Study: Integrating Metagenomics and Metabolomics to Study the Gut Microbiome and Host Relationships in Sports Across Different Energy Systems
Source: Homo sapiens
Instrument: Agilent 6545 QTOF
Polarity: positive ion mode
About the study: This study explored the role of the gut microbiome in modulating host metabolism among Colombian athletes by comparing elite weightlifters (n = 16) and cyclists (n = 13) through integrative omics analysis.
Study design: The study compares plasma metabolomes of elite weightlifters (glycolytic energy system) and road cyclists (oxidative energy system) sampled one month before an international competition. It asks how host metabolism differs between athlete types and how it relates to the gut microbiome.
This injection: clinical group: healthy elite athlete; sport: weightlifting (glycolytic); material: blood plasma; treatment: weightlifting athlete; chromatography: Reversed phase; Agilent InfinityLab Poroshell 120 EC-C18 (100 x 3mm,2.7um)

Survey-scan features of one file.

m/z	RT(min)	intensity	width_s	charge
149.024	8.81	7.9e4	5	1
1087.061	8.81	1.4e4	8	2
121.028	8.81	1.2e4	5	1
1087.187	8.82	1.8e4	9	1
1087.312	8.82	1.7e4	9	1
1086.935	8.82	1.2e4	10	2
1087.689	8.82	1.0e4	7	-
1071.304	8.84	9.4e3	9	-
414.301	8.87	5.8e4	5	1
432.311	8.87	3.1e4	4	1
472.303	8.87	1.4e4	4	-
288.291	8.92	7.7e5	5	1
106.087	8.92	1.7e4	5	-
244.264	8.95	9.8e3	4	-
209.059	9.07	8.4e3	4	-
414.301	9.12	2.8e4	4	1
432.311	9.12	1.2e4	4	-
450.322	9.12	9.2e3	4	1
368.281	9.14	1.5e4	4	1
228.269	9.15	1.5e4	7	1
288.291	9.18	7.0e5	5	1
230.248	9.18	4.3e4	5	1
289.325	9.18	1.1e4	4	-
270.279	9.18	9.9e3	4	1
209.118	9.22	5.5e4	5	1
344.280	9.23	1.7e4	4	1
244.264	9.23	1.2e4	4	1
286.144	9.27	1.3e4	4	1
332.317	9.27	1.1e4	4	-
98.984	9.30	5.1e4	6	-
1087.316	9.43	8.7e3	11	1
1087.128	9.45	8.7e3	9	1
268.264	9.45	8.4e3	4	-
286.274	9.47	1.2e4	4	1
1079.253	9.47	9.5e3	8	-
1087.253	9.47	8.9e3	8	1
1087.064	9.47	8.6e3	6	1
1079.121	9.47	8.0e3	9	-
1087.190	9.48	1.0e4	8	-
370.296	9.83	1.8e4	4	1
316.322	9.94	3.8e4	5	1
371.327	9.94	8.9e3	4	1
415.212	9.96	3.1e5	4	1
119.086	9.96	1.5e5	4	1
437.194	9.96	5.9e4	4	1
135.081	9.96	4.8e4	4	1
453.168	9.96	4.4e4	4	1
281.139	9.96	3.1e4	4	1
107.086	9.96	2.2e4	4	1
468.309	9.96	2.0e4	4	1
432.239	9.96	1.0e4	4	1
251.128	9.99	3.4e4	4	1
205.123	9.99	1.3e4	4	1
177.128	9.99	8.1e3	4	-
316.322	10.04	8.2e4	4	1
288.254	10.06	1.6e4	5	1
264.269	10.09	1.8e4	5	1
380.257	10.09	1.2e4	5	1
270.316	10.14	5.3e4	5	1
299.139	10.19	9.1e3	4	-
468.309	10.22	1.9e5	4	1
490.291	10.22	9.5e3	4	1
316.322	10.26	4.7e5	4	1
542.324	10.26	8.8e3	4	1
518.325	10.39	4.5e4	5	1
494.325	10.39	2.1e4	4	1
542.325	10.46	5.0e4	4	1
316.322	10.47	3.6e5	5	1
149.060	10.47	1.9e4	5	1
337.105	10.47	1.3e4	5	1
105.033	10.47	1.0e4	5	-
512.336	10.51	2.2e4	4	1
316.356	10.51	1.4e4	6	-
518.325	10.52	3.5e4	5	1
372.312	10.52	1.2e4	4	1
304.300	10.60	1.0e5	6	1
494.325	10.64	1.6e5	4	1
482.325	10.65	1.4e4	7	1
337.275	10.84	1.9e4	4	1
478.293	10.84	1.8e4	4	1
579.294	10.84	9.1e3	5	1
520.342	10.90	1.2e6	4	1
184.073	10.90	1.8e5	5	1
542.323	10.90	9.1e4	4	1
1039.674	10.90	5.6e4	4	1
558.296	10.90	2.9e4	4	1
104.107	10.90	1.5e4	6	-
125.000	10.90	1.5e4	5	-
619.259	10.90	1.2e4	4	1
603.293	10.90	1.1e4	5	1
502.294	10.90	9.9e3	5	1
562.309	10.90	8.9e3	5	1
502.330	10.90	8.2e3	4	1
482.325	10.93	1.2e5	4	1
568.340	10.93	3.8e4	5	1
504.307	10.93	8.8e3	4	1
544.341	10.95	2.7e5	4	1
566.322	10.95	1.8e4	4	1
223.133	10.97	2.0e4	4	-
478.293	11.07	1.7e5	4	1
526.293	11.07	4.7e4	4	1
337.274	11.07	2.1e4	5	1
500.275	11.07	8.7e3	4	1
502.294	11.10	8.8e4	4	1
568.340	11.12	1.6e5	5	1
542.323	11.12	1.1e5	7	1
558.296	11.12	2.7e4	7	-
619.259	11.12	1.3e4	7	1
1021.626	11.12	1.1e4	4	-
562.309	11.12	1.0e4	8	1
521.346	11.13	1.3e6	5	1
1039.676	11.13	1.2e6	4	1
184.074	11.13	9.5e4	5	1
104.107	11.13	7.1e4	6	1
1061.655	11.13	5.1e4	5	1
1066.129	11.13	2.7e4	4	2
502.330	11.13	2.5e4	7	1
1050.656	11.13	2.0e4	4	2
1092.586	11.13	2.0e4	5	1
806.965	11.13	1.6e4	4	2
547.300	11.13	1.3e4	4	2
791.986	11.13	1.2e4	4	2
546.797	11.13	1.2e4	5	1
1077.628	11.13	1.0e4	5	2
125.000	11.13	8.9e3	5	-
806.464	11.13	8.1e3	4	-
1063.673	11.15	3.5e5	4	1
1087.671	11.15	7.1e4	6	1
1063.158	11.15	1.2e4	4	-
544.342	11.17	1.1e6	4	1
1085.655	11.17	2.5e4	4	1
559.299	11.17	1.1e4	7	1
566.323	11.18	5.0e4	4	1
582.296	11.18	1.3e4	5	1
448.343	11.26	1.4e4	4	1
424.343	11.28	1.2e5	5	1
298.347	11.33	1.8e5	5	1
508.340	11.33	1.8e4	6	1
520.340	11.36	1.0e5	5	1
542.323	11.36	8.3e3	4	-
184.074	11.38	3.2e5	5	1
991.674	11.38	1.8e5	3	1
1013.655	11.38	3.5e4	3	1
478.330	11.38	1.6e4	5	1
1044.585	11.38	1.3e4	4	1
1003.659	11.38	1.2e4	3	-
755.986	11.38	9.9e3	4	2
496.344	11.40	1.5e6	5	1
518.323	11.40	1.1e5	5	1
534.296	11.40	3.0e4	5	1
125.000	11.40	2.9e4	5	-
1015.633	11.40	2.1e4	5	1
104.107	11.40	2.0e4	5	-
595.258	11.40	1.3e4	6	-
98.984	11.40	1.2e4	6	-
1080.563	11.40	9.5e3	4	1
596.263	11.40	8.7e3	5	1
546.356	11.45	6.5e4	5	1
570.356	11.48	4.7e4	5	1
118.086	11.48	1.0e4	29	-
431.316	11.50	2.0e4	4	1
332.332	11.53	1.0e4	6	1
454.294	11.59	5.8e4	4	1
235.170	11.59	2.0e4	4	1
504.309	11.61	8.6e3	4	1
249.185	11.63	9.0e3	4	-
1017.639	11.64	8.2e3	7	-
991.680	11.66	1.5e6	5	1
497.347	11.66	1.4e6	6	1
496.458	11.66	3.8e5	5	-
184.074	11.66	1.6e5	6	1
104.107	11.66	9.3e4	7	1
478.330	11.66	4.2e4	5	1
1018.130	11.66	3.0e4	5	2
523.299	11.66	1.5e4	6	2
524.301	11.66	1.4e4	5	2
522.798	11.66	1.4e4	6	1
755.987	11.66	1.1e4	7	2
770.465	11.66	1.1e4	5	2
313.274	11.66	1.0e4	9	1
546.356	11.68	2.4e5	5	1
1041.690	11.68	1.1e5	4	1
498.391	11.68	3.7e4	8	-
125.000	11.68	1.5e4	5	-
258.110	11.68	1.2e4	5	1
599.441	11.68	9.5e3	5	1
515.314	11.68	8.7e3	6	2
1013.656	11.69	7.2e4	6	1
1002.657	11.69	2.0e4	6	2
1029.629	11.69	1.3e4	6	1
518.323	11.71	1.2e5	9	1
534.296	11.71	3.4e4	8	1
1015.639	11.71	3.3e4	7	1
1044.585	11.71	2.2e4	7	1
595.258	11.71	1.4e4	9	1
1080.563	11.71	9.5e3	4	1
538.310	11.71	9.0e3	10	1
480.310	11.73	9.9e3	4	1
339.290	11.73	8.4e3	4	1
400.343	11.74	1.4e5	4	1
560.313	11.79	9.5e3	5	1
522.357	11.81	5.2e5	5	1
544.338	11.81	4.0e4	5	1
332.332	11.83	8.5e4	6	1
570.356	11.86	3.7e4	5	1
284.332	11.87	4.5e4	6	1
480.310	11.97	9.7e4	5	1
339.290	11.97	1.3e4	5	1
510.357	11.97	8.5e3	5	1
426.359	12.02	1.7e5	4	1
546.354	12.02	3.0e4	4	1
438.299	12.02	2.2e4	5	1
482.362	12.04	2.6e5	5	1
522.361	12.06	1.5e6	7	-
523.361	12.06	9.9e5	5	1
1043.706	12.06	4.2e5	4	1
544.339	12.06	1.4e5	6	1
104.107	12.06	6.2e4	6	1
1065.688	12.06	5.4e4	4	1
184.074	12.06	5.0e4	5	1
560.312	12.06	3.9e4	6	1
1003.710	12.06	3.9e4	4	1
1067.670	12.06	2.7e4	5	1
504.345	12.06	2.2e4	6	1
1054.688	12.06	1.6e4	4	2
1096.618	12.06	1.6e4	4	1
621.275	12.06	1.3e4	6	1
795.010	12.06	8.9e3	4	2
548.812	12.06	8.1e3	4	2
1001.694	12.07	1.9e4	4	1
480.346	12.09	2.4e5	5	1
502.328	12.11	1.2e4	5	1
399.252	12.20	1.8e4	5	1
548.373	12.20	8.0e3	5	1
233.191	12.24	2.2e4	5	1
572.372	12.25	2.8e4	5	1
510.357	12.27	5.8e4	5	1
326.379	12.39	1.1e5	6	1
101.060	12.39	9.6e3	5	-
464.314	12.39	8.6e3	5	1
508.377	12.42	9.2e4	4	1
510.356	12.44	1.4e5	4	1
532.338	12.44	1.2e4	4	1
548.372	12.47	4.8e4	5	1
506.361	12.47	1.2e4	6	1
270.316	12.50	9.5e3	8	1
223.064	12.55	1.3e4	4	-
243.175	12.58	1.3e4	6	1
762.559	12.60	1.5e4	4	1
121.028	12.62	2.9e4	5	-
383.205	12.62	1.5e4	5	1
590.383	12.62	8.4e3	4	1
782.572	12.63	5.5e5	5	1
758.571	12.63	3.6e5	5	1
149.024	12.63	2.4e5	5	1
786.602	12.63	1.7e5	5	1
760.585	12.63	1.4e5	5	1
808.586	12.63	5.3e4	5	1
129.019	12.63	2.7e4	5	1
810.600	12.63	2.4e4	5	1
768.590	12.63	2.1e4	5	1
185.081	12.63	2.0e4	5	-
744.591	12.63	2.0e4	5	1
718.533	12.63	1.9e4	6	1
703.576	12.63	1.8e4	4	1
794.607	12.63	1.7e4	5	1
732.555	12.63	1.5e4	5	1
812.617	12.63	1.4e4	5	1
494.362	12.63	1.4e4	4	1
756.555	12.63	1.3e4	5	1
729.592	12.63	1.2e4	4	1
301.142	12.63	9.9e3	5	1
184.074	12.63	9.9e3	4	-
496.340	12.63	9.7e3	6	1
785.649	12.63	9.6e3	5	-
361.223	12.63	9.4e3	5	1
770.605	12.63	9.4e3	5	1
508.377	12.63	9.0e3	5	-
121.039	12.63	8.6e3	5	-
811.669	12.63	8.5e3	5	1
772.587	12.63	8.3e3	5	1
674.506	12.67	2.5e4	6	1
630.480	12.70	2.6e4	6	1
586.453	12.73	2.8e4	6	1
542.427	12.77	2.7e4	6	1
498.401	12.80	2.5e4	6	1
454.374	12.82	1.8e4	5	1
339.196	12.82	1.3e4	4	1
430.390	12.83	5.1e4	5	1
482.325	12.83	1.1e4	4	1
410.348	12.83	1.1e4	5	1
349.295	12.85	1.1e4	6	1
393.322	12.85	9.8e3	6	1
428.374	12.88	5.5e4	4	1
854.585	12.88	1.0e4	9	1
810.559	12.91	2.0e4	8	1
524.373	12.93	8.6e5	4	1
184.074	12.93	9.7e4	4	1
546.354	12.93	7.8e4	4	1
360.363	12.93	2.8e4	6	1
562.328	12.93	1.7e4	4	1
1047.737	12.93	1.1e4	4	1
766.532	12.95	2.9e4	8	1
722.506	12.98	4.0e4	7	1
678.480	13.01	4.0e4	8	1
634.453	13.06	4.2e4	9	1
312.363	13.06	9.9e3	5	1
590.427	13.10	4.0e4	7	1
482.325	13.13	8.5e4	4	1
338.342	13.13	1.2e4	42	-
341.306	13.13	1.1e4	5	1
547.402	13.15	1.2e4	14	-
502.375	13.16	2.0e4	7	1
458.348	13.20	8.5e3	10	1
546.354	13.21	2.0e5	7	1
546.400	13.21	3.2e4	15	-
525.377	13.23	1.2e6	6	1
1047.739	13.23	7.5e5	4	1
524.492	13.23	2.3e5	4	-
1069.719	13.23	8.1e4	4	1
184.074	13.23	5.6e4	6	-
104.107	13.23	5.6e4	6	1
562.328	13.23	4.5e4	7	1
506.361	13.23	1.7e4	6	1
1058.719	13.23	1.6e4	4	2
552.331	13.23	1.3e4	6	2
814.014	13.23	1.1e4	4	2
1074.195	13.23	9.4e3	4	2
626.297	13.23	9.0e3	7	1
1085.691	13.23	8.7e3	4	1
646.279	13.28	9.1e3	9	1
257.190	13.29	2.2e4	5	1
185.117	13.51	4.4e4	6	1
550.388	13.51	3.3e4	5	1
139.112	13.53	3.3e4	5	1
121.101	13.53	1.3e4	5	1
309.204	13.53	1.2e4	10	1
505.350	13.57	9.0e3	5	1
466.330	13.59	2.1e4	5	1
111.117	13.61	2.9e4	5	1
69.070	13.61	1.1e4	6	-
510.393	13.69	4.5e4	6	1
508.377	13.71	2.7e4	6	1
521.421	13.71	1.6e4	4	1
481.351	13.74	8.8e3	4	1
336.327	13.76	1.2e4	8	1
388.394	13.87	9.6e3	5	1
485.290	13.89	1.4e4	5	-
804.553	13.99	3.0e4	48	-
538.388	14.04	1.5e4	6	1
149.096	14.05	1.5e5	5	1
127.075	14.05	4.0e4	5	1
153.091	14.05	3.8e4	5	1
351.181	14.05	2.8e4	5	1
111.080	14.05	2.6e4	5	-
118.086	14.05	1.4e4	22	-
125.096	14.05	1.1e4	5	-
485.292	14.07	1.2e6	5	1
507.273	14.07	3.3e5	5	1
133.101	14.07	3.1e5	5	1
502.317	14.07	2.4e5	5	1
523.246	14.07	2.1e5	5	1
189.112	14.07	1.8e5	5	1
337.201	14.07	1.5e5	5	1
986.600	14.07	1.3e5	4	1
171.102	14.07	1.2e5	5	1
991.555	14.07	1.0e5	5	1
530.348	14.07	4.0e4	5	1
1007.529	14.07	3.4e4	4	1
104.062	14.07	3.0e4	5	-
105.070	14.07	2.1e4	5	-
319.190	14.07	2.0e4	5	1
516.332	14.07	1.9e4	6	1
467.280	14.07	1.8e4	5	1
85.065	14.07	1.7e4	5	-
147.080	14.07	1.5e4	4	-
103.054	14.07	1.1e4	4	-
340.394	14.07	1.0e4	8	1
487.339	14.07	9.4e3	8	-
129.091	14.07	9.4e3	5	-
586.374	14.07	9.4e3	5	1
223.064	14.10	1.1e4	4	-
281.051	14.10	8.6e3	4	-
507.366	14.14	1.2e4	5	1
281.248	14.14	1.2e4	5	1
481.351	14.15	2.3e4	4	-
389.342	14.20	1.3e4	4	1
223.064	14.20	1.2e4	5	-
407.352	14.20	1.0e4	4	-
281.052	14.20	9.7e3	4	-
352.321	14.22	1.4e4	7	1
374.304	14.22	8.0e3	6	-
427.304	14.30	1.5e4	5	1
507.366	14.30	1.2e4	5	1
75.946	14.43	1.1e4	113	-
489.356	14.43	8.5e3	6	1
149.023	14.45	4.8e4	5	1
398.233	14.45	3.9e4	5	1
98.961	14.50	1.5e4	146	-
509.383	14.52	1.8e4	4	1
